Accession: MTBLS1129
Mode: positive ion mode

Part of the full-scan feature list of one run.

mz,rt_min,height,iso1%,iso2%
462.866,0.33,1.9e4,-,-
496.813,0.33,1.9e4,-,-
578.779,0.33,1.8e4,-,-
402.982,0.33,1.6e4,-,-
390.952,0.33,1.5e4,-,-
512.787,0.33,1.5e4,-,-
526.764,0.33,1.5e4,-,-
306.988,0.33,1.5e4,-,-
630.792,0.33,1.5e4,-,-
124.922,0.33,1.3e4,-,-
428.825,0.33,1.3e4,-,-
292.849,0.33,1.3e4,-,-
319.021,0.33,8.9e3,-,-
542.902,0.33,7.2e3,-,-
612.890,0.33,6.3e3,-,-
528.927,0.33,5.4e3,-,-
106.951,0.33,4.3e3,-,-
503.084,0.33,3.8e3,-,-
197.101,0.34,8.5e3,-,-
179.092,0.34,5.5e3,-,-
212.853,0.34,1.8e4,-,-
196.879,0.34,1.5e4,-,-
217.940,0.34,6.2e3,-,-
180.905,0.34,4.9e3,-,-
162.957,0.35,5.8e3,-,-
305.919,0.35,4.4e3,-,-
511.911,0.35,1.9e4,-,-
514.341,0.35,1.7e4,26,-
169.986,0.35,1.7e4,-,-
399.149,0.35,1.7e4,25,-
479.959,0.35,1.6e4,-,-
336.951,0.35,1.6e4,-,-
358.191,0.35,1.5e4,-,-
350.931,0.35,1.1e4,-,-
346.211,0.35,1.1e4,-,-
369.029,0.35,1.1e4,-,-
642.933,0.35,9.3e3,-,-
333.187,0.35,7.3e3,-,-
157.108,0.35,6.7e3,-,-
513.907,0.35,6.6e3,-,-
289.188,0.35,5.3e3,-,-
170.093,0.35,5.1e3,-,-
353.055,0.35,4.9e3,-,-
242.056,0.35,4.5e3,-,-
334.956,0.35,4.5e3,-,-
257.673,0.35,4.4e3,-,-
431.121,0.35,4.0e3,-,-
140.068,0.35,3.9e3,-,-
137.071,0.36,1.9e4,-,-
320.979,0.36,1.9e4,-,-
435.993,0.36,1.6e4,-,-
445.996,0.36,1.5e4,-,-
414.005,0.36,1.5e4,-,-
304.163,0.36,1.4e4,-,-
430.017,0.36,1.4e4,-,-
417.249,0.36,1.3e4,-,-
533.265,0.36,1.3e4,25,-
539.028,0.36,1.3e4,-,-
483.949,0.36,1.2e4,-,-
272.065,0.36,1.1e4,-,-
290.149,0.36,9.5e3,-,-
457.976,0.36,8.7e3,-,-
477.271,0.36,8.0e3,-,-
630.950,0.36,7.3e3,-,-
391.198,0.36,7.1e3,-,-
431.240,0.36,7.1e3,-,-
124.999,0.36,7.1e3,-,-
420.019,0.36,7.0e3,-,-
398.035,0.36,6.6e3,-,-
234.109,0.36,6.4e3,-,-
305.005,0.36,6.3e3,-,-
592.992,0.36,6.1e3,-,-
367.142,0.36,6.0e3,-,-
499.927,0.36,5.8e3,-,-
544.350,0.36,5.8e3,46,-
288.986,0.36,5.6e3,-,-
520.274,0.36,5.3e3,-,-
375.203,0.36,5.3e3,-,-
390.208,0.36,5.0e3,-,-
326.035,0.36,4.8e3,-,-
376.222,0.36,4.5e3,-,-
608.970,0.36,4.4e3,-,-
163.974,0.36,4.3e3,-,-
614.979,0.36,4.2e3,-,-
332.203,0.36,4.2e3,-,-
833.026,0.36,4.0e3,-,-
84.044,0.36,1.9e4,-,-
300.062,0.36,7.5e3,-,-
102.055,0.36,6.4e3,-,-
221.187,0.36,6.0e3,-,-
347.204,0.36,5.5e3,-,-
461.966,0.36,4.7e3,-,-
300.995,0.36,4.4e3,-,-
565.033,0.36,4.3e3,-,-
113.071,0.36,3.6e3,-,-
219.050,0.37,1.9e4,-,-
381.082,0.37,1.0e4,-,-
344.089,0.37,8.6e3,-,-
334.037,0.37,7.2e3,-,-
364.049,0.37,5.1e3,-,-
216.098,0.37,4.4e3,-,-
368.042,0.37,4.2e3,-,-
746.220,0.37,4.1e3,-,-
217.083,0.37,4.0e3,-,-
340.023,0.37,3.8e3,-,-
322.039,0.37,3.6e3,-,-
171.151,0.37,1.5e4,-,-
114.067,0.37,1.1e4,-,-
292.112,0.37,9.3e3,-,-
365.111,0.37,8.5e3,-,-
83.061,0.37,4.4e3,-,-
543.140,0.37,4.3e3,-,-
298.055,0.38,2.0e4,-,-
584.168,0.38,1.5e4,19,-
568.190,0.38,1.2e4,21,-
138.055,0.38,1.2e4,-,-
661.323,0.38,1.1e4,-,-
475.267,0.38,7.2e3,-,-
422.112,0.38,5.7e3,-,-
332.095,0.38,5.3e3,-,-
256.017,0.38,4.2e3,-,-
352.064,0.38,3.7e3,-,-
134.118,0.38,2.0e4,-,-
228.978,0.38,1.1e4,-,-
314.079,0.38,6.6e3,-,-
705.192,0.38,3.7e3,-,-
363.191,0.39,2.1e4,-,-
345.217,0.39,2.0e4,27,-
263.018,0.39,1.9e4,-,-
546.304,0.39,1.3e4,-,-
268.053,0.39,1.2e4,-,-
272.173,0.39,1.2e4,-,-
249.110,0.39,9.6e3,-,-
518.268,0.39,8.4e3,-,-
201.089,0.39,7.7e3,-,-
590.286,0.39,7.6e3,-,-
343.213,0.39,7.3e3,-,-
273.657,0.39,7.2e3,-,-
388.229,0.39,7.1e3,-,-
127.032,0.39,7.1e3,-,-
369.252,0.39,7.1e3,-,-
371.101,0.39,6.7e3,-,-
476.255,0.39,6.0e3,-,-
548.300,0.39,5.9e3,-,-
474.278,0.39,5.8e3,-,-
358.703,0.39,5.3e3,-,-
317.220,0.39,5.2e3,-,-
241.083,0.39,5.2e3,-,-
504.278,0.39,5.1e3,-,-
331.208,0.39,4.5e3,-,-
329.196,0.39,4.3e3,38,-
177.006,0.39,3.7e3,-,-
418.268,0.40,1.9e4,-,-
112.050,0.40,1.9e4,-,-
486.284,0.40,1.9e4,-,-
429.261,0.40,1.7e4,-,-
361.186,0.40,1.7e4,26,-
360.226,0.40,1.7e4,-,-
276.123,0.40,1.5e4,-,-
416.250,0.40,1.5e4,-,-
461.275,0.40,1.5e4,-,-
483.299,0.40,1.3e4,-,-
362.017,0.40,1.3e4,-,-
306.133,0.40,1.2e4,-,-
271.690,0.40,1.1e4,-,-
324.061,0.40,1.1e4,-,-
487.288,0.40,1.0e4,-,-
364.070,0.40,1.0e4,-,-
402.243,0.40,1.0e4,-,-
346.042,0.40,9.8e3,-,-
136.062,0.40,9.6e3,-,-
347.230,0.40,9.5e3,-,-
305.148,0.40,9.3e3,-,-
315.205,0.40,8.8e3,-,-
244.168,0.40,8.8e3,-,-
499.124,0.40,8.6e3,-,-
473.279,0.40,8.4e3,-,-
194.050,0.40,7.8e3,-,-
527.287,0.40,7.1e3,-,-
303.206,0.40,7.0e3,-,-
347.030,0.40,6.6e3,-,-
390.236,0.40,6.4e3,-,-
716.401,0.40,5.5e3,-,-
311.974,0.40,5.4e3,-,-
489.277,0.40,5.3e3,-,-
363.003,0.40,5.2e3,-,-
484.121,0.40,5.1e3,-,-
373.219,0.40,5.0e3,-,-
238.039,0.40,5.0e3,-,-
229.121,0.40,5.0e3,-,-
484.293,0.40,4.8e3,-,-
487.161,0.40,4.7e3,-,-
402.023,0.40,4.6e3,-,-
286.158,0.40,4.2e3,-,-
328.113,0.40,4.1e3,-,-
200.129,0.40,3.8e3,-,-
592.304,0.40,3.8e3,-,-
616.348,0.40,3.8e3,-,-
274.188,0.40,9.9e3,-,-
172.134,0.40,9.7e3,-,-
192.161,0.40,7.0e3,-,-
327.070,0.40,6.4e3,-,-
238.042,0.40,4.7e3,-,-
248.162,0.40,4.1e3,-,-
88.024,0.40,3.7e3,-,-
173.092,0.40,3.7e3,-,-
405.212,0.41,1.9e4,-,-
192.033,0.41,4.3e3,-,-
145.051,0.41,1.8e4,-,-
193.931,0.42,5.4e3,-,-
147.114,0.42,5.2e3,-,-
277.035,0.43,4.3e3,-,-
204.997,0.43,1.3e4,-,-
265.023,0.43,5.7e3,-,-
229.158,0.43,5.0e3,-,-
161.981,0.43,4.8e3,-,-
136.932,0.44,1.5e4,-,-
292.200,0.44,9.9e3,-,-
163.969,0.44,4.1e3,-,-
137.071,0.44,3.9e3,-,-
203.151,0.44,1.1e4,-,-
218.983,0.44,7.7e3,-,-
257.148,0.46,3.9e3,-,-
195.970,0.46,1.7e4,-,-
112.007,0.46,4.1e3,-,-
141.000,0.47,5.4e3,-,-
630.075,0.47,3.9e3,25,-
646.046,0.47,9.7e3,-,-
223.008,0.49,7.2e3,-,-
347.028,0.50,4.9e3,-,-
160.987,0.50,4.1e3,-,-
156.043,0.51,1.6e4,-,-
159.969,0.51,8.6e3,-,-
187.057,0.51,4.9e3,-,-
362.995,0.51,4.3e3,-,-
140.068,0.51,8.2e3,-,-
146.028,0.51,6.7e3,-,-
123.040,0.51,4.9e3,-,-
174.040,0.52,9.0e3,-,-
190.012,0.52,6.8e3,-,-
203.035,0.52,6.6e3,-,-
188.130,0.52,5.9e3,-,-
141.002,0.52,1.5e4,-,-
88.023,0.52,1.3e4,-,-
194.156,0.52,1.1e4,-,-
280.097,0.52,7.4e3,-,-
202.039,0.53,1.3e4,-,-
160.134,0.53,7.2e3,-,-
191.049,0.53,3.7e3,-,-
274.188,0.54,1.6e4,-,-
277.032,0.54,8.1e3,-,-
130.086,0.54,7.4e3,-,-
327.067,0.54,6.5e3,-,-
386.238,0.54,6.2e3,-,-
269.160,0.54,5.4e3,-,-
211.106,0.54,5.3e3,-,-
254.001,0.54,4.2e3,-,-
358.701,0.54,4.1e3,-,-
360.221,0.54,3.8e3,-,-
361.184,0.54,1.7e4,-,-
324.058,0.54,1.4e4,12,-
113.035,0.54,1.3e4,-,-
362.009,0.54,7.3e3,-,-
236.070,0.54,7.1e3,-,-
260.199,0.54,6.6e3,-,-
172.134,0.54,6.3e3,-,-
416.247,0.54,4.7e3,-,-
347.155,0.54,4.6e3,-,-
499.114,0.54,3.9e3,24,16
402.015,0.54,3.8e3,-,-
484.115,0.54,3.7e3,-,-
226.961,0.55,1.1e4,-,-
262.130,0.55,1.0e4,-,-
386.044,0.55,5.1e3,-,-
192.159,0.55,5.0e3,-,-
154.035,0.55,4.4e3,-,-
170.013,0.55,1.8e4,-,-
237.027,0.55,1.7e4,-,-
201.007,0.55,1.2e4,-,-
110.975,0.55,9.8e3,-,-
234.028,0.55,8.8e3,-,-
136.025,0.55,8.4e3,-,-
203.040,0.55,7.8e3,-,-
309.048,0.55,7.6e3,-,-
139.018,0.55,7.5e3,-,-
297.015,0.55,4.3e3,-,-
113.964,0.56,2.0e4,6,-
290.135,0.56,1.6e4,12,-
302.967,0.56,6.2e3,-,-
393.001,0.56,4.5e3,-,-
167.510,0.56,4.1e3,-,-
145.050,0.56,1.8e4,-,-
346.997,0.56,1.1e4,-,-
144.102,0.56,8.1e3,-,-
302.971,0.56,6.7e3,-,-
271.687,0.56,6.5e3,-,-
418.267,0.56,5.9e3,-,-
198.035,0.56,5.0e3,-,-
337.054,0.57,8.4e3,-,-
96.045,0.57,4.6e3,-,-
265.023,0.58,1.6e4,-,-
87.027,0.58,4.2e3,-,-
179.048,0.59,1.4e4,-,-
330.071,0.59,1.1e4,-,-
233.059,0.59,4.6e3,-,-
193.003,0.59,1.6e4,-,-
482.075,0.59,8.5e3,-,-
300.010,0.59,7.2e3,-,-
444.008,0.59,5.1e3,-,-
173.523,0.59,4.6e3,-,-
205.021,0.60,1.5e4,-,-
357.036,0.60,1.3e4,18,-
272.967,0.60,1.3e4,-,-
409.003,0.60,1.0e4,15,-
374.026,0.60,1.0e4,14,-
311.031,0.60,7.3e3,-,-
156.020,0.60,5.5e3,-,-
120.020,0.60,5.5e3,-,-
328.534,0.60,5.2e3,55,-
237.989,0.60,1.3e4,-,-
295.064,0.60,9.3e3,-,-
117.520,0.60,7.8e3,-,-
140.067,0.60,5.4e3,-,-
239.009,0.60,5.0e3,-,-
499.024,0.61,5.8e3,-,-
404.014,0.63,7.3e3,17,-
422.026,0.63,6.8e3,13,-
213.015,0.63,5.1e3,-,-
229.155,0.63,1.5e4,12,-
347.024,0.63,8.0e3,-,-
277.032,0.63,4.1e3,-,-
110.008,0.64,1.2e4,-,-
319.139,0.64,3.7e3,-,-
156.042,0.65,5.5e3,-,-
405.208,0.66,2.0e4,14,-
150.077,0.66,8.4e3,-,-
236.073,0.67,8.9e3,-,-
250.025,0.67,6.5e3,-,-
320.945,0.67,4.4e3,-,-
136.014,0.68,1.9e4,-,-
130.050,0.68,1.2e4,-,-
296.029,0.68,6.0e3,-,-
273.041,0.68,5.1e3,-,-
278.024,0.68,4.4e3,-,-
158.154,0.68,3.9e3,-,-
288.958,0.68,3.7e3,-,-
232.013,0.68,4.9e3,-,-
125.516,0.68,4.6e3,-,-
255.003,0.69,7.3e3,-,-
278.020,0.69,4.6e3,-,-
241.156,0.70,1.6e4,-,-
279.096,0.70,5.6e3,-,-
310.177,0.71,4.3e3,18,-
227.066,0.72,5.4e3,-,-
141.959,0.73,2.0e4,-,-
269.160,0.73,6.2e3,-,-
154.991,0.74,7.6e3,-,-
128.951,0.75,1.4e4,-,-
203.034,0.75,1.2e4,-,-
169.045,0.76,3.9e3,-,-
220.023,0.77,6.7e3,-,-
255.945,0.77,6.0e3,-,-
79.019,0.77,9.4e3,-,-
298.043,0.77,4.7e3,-,-
118.123,0.78,5.5e3,-,-
218.151,0.78,4.4e3,-,-
257.979,0.78,6.9e3,-,-
173.001,0.78,3.6e3,-,-
108.537,0.79,4.0e3,-,-
258.130,0.79,3.8e3,-,-
249.055,0.80,6.7e3,-,-
346.019,0.80,6.0e3,-,-
347.037,0.80,5.6e3,-,-
364.066,0.80,3.9e3,-,-
88.024,0.80,3.8e3,-,-
205.119,0.81,7.2e3,-,-
330.034,0.81,6.0e3,-,-
380.993,0.81,4.3e3,-,-
388.065,0.81,3.7e3,-,-
152.056,0.81,2.0e4,-,-
171.534,0.81,1.1e4,-,-
181.026,0.81,6.8e3,-,-
412.980,0.81,4.6e3,-,-
313.051,0.82,1.0e4,22,18
210.019,0.82,3.8e3,-,-
270.161,0.83,6.7e3,-,-
162.529,0.83,6.6e3,-,-
251.084,0.83,4.4e3,-,-
317.217,0.83,4.7e3,17,-
200.128,0.84,5.0e3,14,-
291.140,0.84,3.9e3,-,-
464.096,0.84,1.2e4,21,-
216.017,0.84,8.1e3,-,-
118.066,0.85,1.2e4,-,-
260.199,0.85,1.1e4,-,-
338.056,0.85,8.3e3,16,-
156.980,0.85,4.2e3,-,-
204.063,0.85,1.8e4,-,-
121.064,0.85,1.1e4,10,-
250.054,0.85,6.4e3,-,-
